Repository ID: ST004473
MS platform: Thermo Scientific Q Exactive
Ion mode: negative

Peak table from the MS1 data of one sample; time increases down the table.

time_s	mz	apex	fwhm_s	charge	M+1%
204	107.036	4.8e4	25	-	-
204	132.057	4.4e4	5	-	-
204	124.052	4.2e4	9	-	-
204	96.960	1.6e5	2	-	-
204	218.082	8.3e4	21	-	-
204	200.046	6.6e4	31	-	-
204	339.327	5.2e4	26	-	-
204	214.109	3.7e4	9	-	-
205	157.053	2.2e5	7	-	-
205	361.065	9.5e4	11	-	-
205	188.951	5.5e4	11	-	-
205	169.077	9.4e4	24	-	-
205	96.985	4.3e4	55	-	-
205	157.077	3.8e4	27	-	-
205	370.867	3.7e4	34	-	-
206	215.083	7.5e4	19	-	-
206	145.042	5.5e4	19	-	-
206	299.202	3.9e4	20	-	-
207	190.948	3.7e4	9	-	-
207	143.990	1.8e5	3	-	-
207	130.059	1.7e5	18	1	15
207	94.951	6.0e4	9	-	-
207	130.019	4.1e4	18	-	-
208	144.101	1.7e5	3	1	10
209	120.045	7.6e4	20	-	-
209	131.038	4.2e4	29	-	-
209	176.072	2.9e5	23	-	-
209	94.005	1.9e5	137	-	-
209	211.036	9.1e4	19	-	-
209	280.236	8.0e4	17	-	-
209	257.240	7.1e4	4	-	-
210	248.998	9.0e4	16	-	-
210	225.140	4.7e4	19	-	-
210	297.103	3.9e4	18	-	-
211	311.296	9.4e4	24	-	-
211	442.333	5.6e4	15	1	37
211	158.090	5.0e4	14	-	-
211	125.097	4.7e4	82	-	-
211	312.908	2.0e5	39	1	25
211	146.061	1.1e5	23	-	-
211	169.041	6.2e4	37	-	-
212	234.981	8.6e4	140	-	-
212	311.912	5.6e4	30	-	-
212	267.233	1.9e5	39	1	23
212	447.134	6.3e4	15	-	-
212	309.280	4.6e4	22	-	-
212	128.045	3.8e4	25	-	-
213	314.130	7.8e4	20	-	-
213	221.082	6.9e4	13	-	-
213	414.302	6.5e4	14	1	35
213	87.003	4.0e4	11	-	-
214	279.233	3.8e5	20	-	-
214	164.035	3.6e5	16	-	-
214	258.921	2.0e5	41	-	-
214	255.102	1.2e5	7	-	-
214	297.280	5.4e4	17	-	-
214	300.968	4.8e4	41	-	-
214	365.246	3.9e4	27	-	-
214	92.051	1.4e5	14	-	-
214	128.999	6.3e4	24	-	-
215	95.025	4.3e5	44	-	-
215	130.996	4.6e4	22	-	-
215	157.997	3.1e5	4	-	-
215	331.919	5.8e4	35	-	-
215	393.278	5.5e4	26	-	-
216	264.008	1.7e5	14	1	14
216	255.363	1.3e5	8	1	17
217	70.946	4.5e4	21	-	-
217	314.905	9.2e4	39	-	-
217	137.987	8.0e4	17	-	-
217	315.254	7.1e4	22	-	-
217	283.113	6.4e4	17	-	-
217	72.943	4.6e4	18	-	-
218	158.125	4.1e5	4	-	-
218	257.240	1.6e5	8	-	-
218	144.101	8.9e4	4	-	-
218	283.417	5.7e4	6	-	-
218	255.365	1.1e5	4	-	-
218	118.005	4.9e4	96	-	-
218	181.941	4.6e4	12	-	-
219	287.612	4.3e4	14	-	-
219	425.364	3.8e4	33	-	-
220	157.998	4.0e5	7	-	-
220	181.018	1.0e5	33	-	-
220	329.153	6.9e4	11	-	-
220	74.024	4.0e4	7	-	-
221	158.124	2.7e5	5	-	-
221	157.053	9.4e4	15	-	-
221	257.925	5.4e4	42	-	-
222	101.024	3.6e5	29	-	-
222	276.932	8.7e4	42	-	-
223	249.052	2.5e5	26	1	14
223	95.011	4.8e4	5	-	-
223	118.030	1.5e5	32	-	-
224	157.997	2.9e5	4	-	-
224	86.025	1.2e5	146	-	-
224	106.041	4.2e5	3	-	-
224	94.951	5.8e4	16	-	-
224	96.009	5.1e4	158	-	-
224	107.036	4.1e4	8	-	-
224	105.046	4.0e4	54	-	-
225	158.126	1.8e5	5	-	-
225	214.055	1.1e5	24	-	-
225	236.105	7.9e4	18	-	-
226	397.332	4.8e4	31	-	-
226	87.003	3.9e4	11	-	-
227	239.202	1.1e5	32	-	-
227	183.066	7.8e4	33	-	-
227	179.035	1.7e5	25	-	-
227	221.155	7.4e4	29	-	-
227	74.024	3.7e4	7	-	-
229	339.927	6.2e4	22	-	-
229	277.181	4.2e4	22	-	-
229	383.317	3.8e4	28	-	-
230	158.126	2.1e5	2	-	-
230	181.077	9.2e4	12	-	-
230	157.998	2.7e5	8	1	11
232	225.186	1.4e5	25	1	19
232	145.050	4.0e4	57	-	-
232	242.221	1.6e5	28	-	-
232	357.938	5.3e4	10	-	-
232	369.301	5.1e4	21	-	-
233	133.077	4.2e4	26	-	-
233	153.031	4.0e4	35	-	-
233	165.041	1.4e5	20	-	-
233	191.108	9.5e4	47	-	-
233	105.979	8.7e4	13	-	-
234	396.348	1.9e5	20	-	-
234	136.017	4.3e4	25	-	-
235	186.104	1.5e5	84	-	-
235	205.160	9.6e4	27	-	-
235	213.015	8.5e4	24	-	-
235	683.584	5.5e4	40	-	-
235	395.390	4.3e4	17	-	-
235	182.989	4.1e4	34	-	-
236	119.947	3.9e5	67	-	-
236	134.025	1.2e5	31	-	-
236	145.087	1.2e5	14	-	-
236	98.949	3.0e5	18	-	-
236	162.056	2.6e5	13	1	10
236	330.919	2.6e5	40	-	-
236	213.186	2.5e5	17	1	14
236	158.125	2.2e5	12	-	-
236	248.973	2.1e5	65	-	-
236	148.952	1.5e5	77	-	-
236	239.060	1.3e5	22	-	-
236	223.028	1.2e5	37	-	-
236	187.098	1.2e5	20	-	-
236	332.916	1.1e5	40	1	18
236	100.946	9.5e4	16	-	-
236	259.921	3.7e4	40	-	-
237	81.046	2.0e5	29	-	-
237	107.050	1.0e5	21	-	-
237	367.358	9.6e4	20	1	27
237	257.240	9.2e4	7	-	-
237	329.923	6.9e4	11	-	-
237	397.352	5.3e4	17	-	-
237	313.079	5.1e4	18	-	-
237	346.260	4.4e4	15	-	-
237	487.328	4.1e4	13	-	-
237	459.327	3.9e4	33	-	-
237	197.097	3.7e4	50	-	-
238	141.011	9.3e4	23	-	-
238	391.289	7.3e4	18	-	-
238	163.113	3.9e4	23	-	-
238	87.003	3.9e4	9	-	-
238	512.269	1.2e5	10	1	30
238	309.175	1.1e5	34	-	-
238	249.088	6.6e4	8	-	-
238	365.118	6.5e4	7	-	-
238	341.270	5.2e4	17	-	-
238	401.088	4.9e4	5	-	-
238	337.206	4.1e4	12	-	-
239	297.244	3.8e5	12	1	16
239	326.188	1.7e5	21	-	-
239	214.109	1.7e5	9	-	-
239	421.227	1.6e5	18	1	18
239	293.180	1.5e5	17	1	16
239	340.203	1.1e5	20	-	-
239	215.119	6.8e4	8	-	-
239	160.954	6.4e4	46	-	-
239	328.109	6.0e4	10	-	-
239	337.312	5.5e4	12	-	-
239	168.030	5.3e4	66	-	-
239	381.374	5.3e4	18	-	-
239	313.165	5.1e4	20	-	-
239	196.025	5.1e4	28	-	-
239	243.054	4.2e4	5	-	-
239	123.045	4.2e4	53	-	-
239	321.211	3.9e4	26	-	-
239	99.009	7.8e4	27	-	-
239	147.012	4.8e4	15	-	-
239	205.062	4.4e4	6	-	-
240	132.082	2.1e5	7	-	-
240	108.022	1.2e5	17	-	-
240	110.976	1.1e5	14	-	-
240	115.007	1.0e5	56	-	-
240	191.979	9.0e4	6	-	-
240	143.061	8.9e4	16	-	-
240	173.004	8.4e4	6	-	-
240	108.046	7.5e4	12	-	-
240	161.036	6.7e4	16	-	-
240	255.365	6.6e4	9	-	-
240	181.992	6.2e4	24	-	-
240	241.039	6.0e4	4	-	-
240	279.164	5.4e4	18	-	-
240	353.201	5.3e4	28	-	-
240	162.002	4.6e4	6	-	-
240	213.964	4.2e4	13	-	-
241	185.155	2.7e5	9	1	10
241	393.278	2.2e5	9	1	17
241	312.172	2.0e5	21	-	-
241	203.083	2.0e5	7	-	-
241	327.077	1.7e5	9	-	-
241	365.247	1.4e5	10	1	25
241	295.228	1.4e5	7	-	-
241	84.009	1.3e5	11	-	-
241	300.114	9.6e4	5	1	21
241	248.080	8.2e4	17	-	-
241	248.033	6.9e4	5	-	-
241	329.153	6.0e4	6	-	-
241	124.984	5.4e4	12	-	-
241	463.283	4.6e4	7	-	-
241	133.992	4.0e4	17	-	-
241	135.945	4.0e4	13	-	-
241	283.228	3.7e4	9	-	-
242	173.072	3.2e5	5	-	-
242	90.019	1.9e5	29	-	-
242	97.965	1.4e5	5	-	-
242	201.103	7.7e4	6	-	-
242	372.304	7.7e4	6	-	-
242	131.071	6.5e4	20	-	-
242	117.046	6.1e4	10	-	-
242	144.035	5.4e4	29	-	-
242	141.046	5.3e4	18	-	-
242	291.210	5.2e4	5	-	-
242	99.962	4.9e4	5	-	-
242	117.983	4.3e4	15	-	-
242	170.051	3.9e4	23	-	-
244	146.061	4.1e5	7	1	10
244	254.023	2.7e5	4	-	-
244	136.040	2.3e5	9	-	-
244	149.061	1.8e5	6	-	-
244	369.068	1.5e5	6	-	-
244	299.259	1.5e5	7	-	-
244	158.127	1.5e5	9	-	-
244	131.038	1.2e5	7	-	-
244	289.102	1.1e5	6	-	-
244	200.093	1.1e5	6	-	-
244	165.019	9.9e4	22	-	-
244	227.166	8.3e4	7	-	-
244	118.066	7.0e4	14	-	-
244	92.051	6.6e4	6	-	-
244	241.181	6.3e4	6	-	-
244	255.197	5.4e4	7	-	-
244	189.067	4.7e4	16	-	-
244	254.070	4.7e4	6	-	-
244	381.192	3.7e4	6	-	-
245	214.072	4.2e5	4	-	-
245	219.078	3.5e5	7	-	-
245	116.051	2.9e5	7	-	-
245	93.035	2.5e5	16	-	-
245	250.049	2.5e5	6	-	-
245	162.020	2.3e5	9	-	-
245	255.055	2.0e5	6	-	-
245	313.095	2.0e5	6	-	-
245	196.062	1.8e5	6	-	-
245	217.043	1.7e5	4	-	-
245	124.040	1.6e5	9	-	-
245	188.035	1.6e5	7	-	-
245	271.228	1.4e5	7	-	-
245	165.056	1.3e5	6	-	-
245	233.003	1.3e5	6	-	-
245	279.099	1.2e5	6	-	-
245	409.093	1.2e5	6	-	-
245	144.111	1.1e5	22	-	-
245	128.072	1.0e5	9	-	-
245	213.150	8.7e4	9	-	-
245	181.073	8.5e4	6	-	-
245	243.028	8.3e4	4	-	-
245	155.083	8.2e4	7	-	-
245	199.134	7.1e4	7	-	-
245	283.192	6.5e4	6	-	-
245	150.056	6.2e4	12	-	-
245	257.051	6.1e4	8	-	-
245	311.141	5.7e4	6	-	-
245	168.057	4.4e4	21	-	-
245	264.088	4.3e4	8	-	-
247	301.983	3.7e5	6	-	-
247	329.483	3.6e5	6	-	-
247	330.482	3.1e5	6	-	-
247	303.980	2.9e5	6	-	-
247	328.485	2.8e5	7	-	-
247	250.977	2.7e5	7	-	-
247	246.983	2.6e5	7	-	-
247	247.120	2.6e5	6	-	-
247	195.089	2.6e5	6	-	-
247	199.970	2.5e5	9	-	-
247	356.983	2.5e5	6	-	-
247	462.990	2.4e5	9	-	-
247	766.540	2.2e5	7	1	56
247	106.923	1.9e5	7	-	-
247	355.985	1.9e5	6	-	-
247	464.987	1.9e5	7	-	-
247	108.920	1.9e5	7	-	-
247	354.986	1.9e5	6	-	-
247	165.078	1.8e5	7	-	-
247	327.486	1.8e5	6	-	-
247	460.993	1.7e5	7	-	-
247	299.986	1.6e5	6	-	-
247	154.051	1.6e5	6	-	-
247	331.480	1.6e5	6	-	-
247	156.030	1.5e5	6	-	-
247	283.097	1.4e5	6	-	-
247	183.041	1.2e5	6	-	-
247	305.977	1.2e5	7	-	-
247	762.509	1.1e5	7	1	55
247	267.091	1.0e5	9	-	-
247	140.035	1.0e5	9	-	-
247	515.992	1.0e5	6	-	-
247	137.083	1.0e5	7	-	-
247	91.967	9.9e4	9	-	-
247	357.982	9.5e4	6	-	-
247	263.115	9.3e4	6	-	-
247	409.986	9.3e4	7	-	-
247	738.508	9.3e4	7	-	-
247	299.092	8.5e4	6	-	-
247	324.136	8.5e4	9	-	-
247	252.974	8.2e4	7	-	-
247	351.218	8.0e4	9	-	-
247	209.046	7.7e4	7	-	-
247	790.540	7.6e4	7	-	-
247	170.046	7.5e4	6	-	-
247	110.917	7.3e4	6	-	-
247	358.980	7.1e4	6	-	-
247	332.479	6.7e4	6	-	-
247	407.990	6.5e4	10	-	-
247	277.156	6.2e4	10	-	-
247	517.990	5.8e4	9	-	-
247	116.080	5.3e4	56	-	-
247	513.995	4.7e4	6	-	-
247	122.025	4.4e4	80	-	-
247	313.239	4.3e4	14	-	-
247	187.134	3.7e4	6	-	-
248	71.014	2.1e5	29	-	-
248	844.564	1.5e5	7	1	42
248	816.532	1.4e5	6	1	49
248	108.057	3.8e4	6	-	-
249	342.080	9.1e4	10	-	-
249	868.607	8.1e4	9	1	54
249	840.577	8.0e4	7	1	51
251	193.108	6.8e4	7	-	-
251	820.563	4.8e4	10	1	51
251	154.947	4.5e4	22	-	-
251	92.957	4.2e4	82	-	-
252	208.935	3.5e5	34	-	-
252	179.038	2.2e5	63	-	-
252	76.970	1.9e5	24	-	-
252	187.051	1.8e5	9	-	-
252	118.001	1.4e5	46	-	-
252	210.932	1.4e5	30	-	-
252	312.909	1.0e5	25	1	24
252	792.532	8.8e4	10	1	40
252	250.982	5.6e4	16	-	-
252	816.576	5.5e4	9	1	54
252	172.958	5.4e4	19	-	-
252	97.965	4.9e4	16	-	-
254	136.892	3.2e5	18	-	-
254	172.088	1.8e5	38	1	12
254	216.078	1.3e5	37	-	-
254	135.895	1.2e5	18	-	-
254	252.942	1.2e5	52	-	-
254	222.011	1.1e5	65	-	-
254	169.007	1.0e5	72	-	-
254	95.980	9.7e4	22	-	-
254	96.977	6.5e4	24	-	-
254	166.984	4.6e4	41	-	-
254	194.906	4.3e4	25	-	-
254	254.939	4.2e4	35	-	-
254	300.968	4.0e4	16	-	-
254	259.921	3.8e4	13	-	-
255	330.919	4.0e5	15	1	20
255	98.967	2.4e5	46	-	-
255	258.921	2.4e5	18	-	-
255	276.932	1.2e5	18	-	-
255	130.996	1.1e5	35	-	-
255	276.978	1.1e5	19	-	-
255	329.923	8.2e4	18	-	-
255	150.887	7.7e4	16	-	-
255	132.900	6.1e4	16	-	-
255	257.925	6.0e4	18	-	-
255	174.964	5.7e4	56	-	-
255	220.971	4.1e4	49	-	-
255	278.975	3.9e4	16	-	-
255	137.892	3.9e4	19	-	-
255	236.033	3.9e4	15	-	-
257	181.062	2.7e5	9	-	-
257	116.004	2.0e5	58	-	-
257	173.004	1.9e5	74	-	-
257	128.999	1.6e5	38	-	-
